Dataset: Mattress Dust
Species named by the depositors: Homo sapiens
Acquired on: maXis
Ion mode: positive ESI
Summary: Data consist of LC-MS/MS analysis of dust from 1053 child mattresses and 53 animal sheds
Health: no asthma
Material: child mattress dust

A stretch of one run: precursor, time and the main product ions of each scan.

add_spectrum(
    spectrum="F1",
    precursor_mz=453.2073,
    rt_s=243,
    ms2=[
    (393.2083, 22.2),
    (394.2078, 6.7),
    (451.2130, 100.0)
]
)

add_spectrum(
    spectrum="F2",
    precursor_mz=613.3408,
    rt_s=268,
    ms2=[
    (303.0518, 2.7),
    (613.3391, 100.0)
]
)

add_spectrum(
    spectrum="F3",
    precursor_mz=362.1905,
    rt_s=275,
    ms2=[
    (361.2199, 93.6),
    (362.1879, 100.0)
]
)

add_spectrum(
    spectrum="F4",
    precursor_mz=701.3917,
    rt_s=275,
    ms2=[
    (701.3919, 100.0)
]
)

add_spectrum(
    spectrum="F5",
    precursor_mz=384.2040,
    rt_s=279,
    ms2=[
    (133.0886, 12.7),
    (381.6975, 11.6),
    (384.2052, 100.0)
]
)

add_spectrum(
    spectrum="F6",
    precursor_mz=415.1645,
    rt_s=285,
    ms2=[
    (153.0219, 6.9),
    (171.0329, 6.6),
    (189.0427, 3.9),
    (209.0493, 32.6),
    (210.0551, 2.9),
    (227.0587, 96.3),
    (228.0619, 10.8),
    (245.0698, 100.0),
    (246.0720, 11.9),
    (247.0688, 3.1),
    (263.0802, 36.0),
    (264.0882, 5.7),
    (413.2088, 3.3),
    (415.1697, 11.1)
]
)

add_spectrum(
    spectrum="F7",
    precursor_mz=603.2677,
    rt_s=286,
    ms2=[
    (209.0474, 6.1),
    (227.0600, 38.3),
    (228.0613, 4.8),
    (245.0705, 47.2),
    (246.0748, 7.0),
    (263.0821, 31.9),
    (264.0829, 5.1),
    (265.0772, 5.2),
    (415.1628, 100.0),
    (416.1688, 17.1),
    (417.1633, 6.6),
    (419.1630, 5.7),
    (433.1780, 3.4)
]
)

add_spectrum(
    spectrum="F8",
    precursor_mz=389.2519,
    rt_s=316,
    ms2=[
    (149.0220, 10.2),
    (387.1991, 4.0),
    (389.2513, 100.0)
]
)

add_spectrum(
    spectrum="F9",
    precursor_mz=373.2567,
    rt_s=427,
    ms2=[
    (254.2479, 15.9),
    (268.2661, 5.7),
    (373.2565, 100.0)
]
)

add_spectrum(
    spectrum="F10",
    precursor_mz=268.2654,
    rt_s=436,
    ms2=[
    (211.2044, 11.2),
    (268.2645, 100.0)
]
)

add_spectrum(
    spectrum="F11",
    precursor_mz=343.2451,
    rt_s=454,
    ms2=[
    (106.0681, 6.7),
    (278.2816, 12.1),
    (290.2849, 6.8),
    (306.2772, 8.7),
    (308.2931, 35.8),
    (343.2452, 100.0)
]
)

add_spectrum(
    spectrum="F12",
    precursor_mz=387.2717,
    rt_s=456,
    ms2=[
    (254.2477, 8.8),
    (268.2648, 11.6),
    (282.2805, 4.4),
    (387.2701, 100.0)
]
)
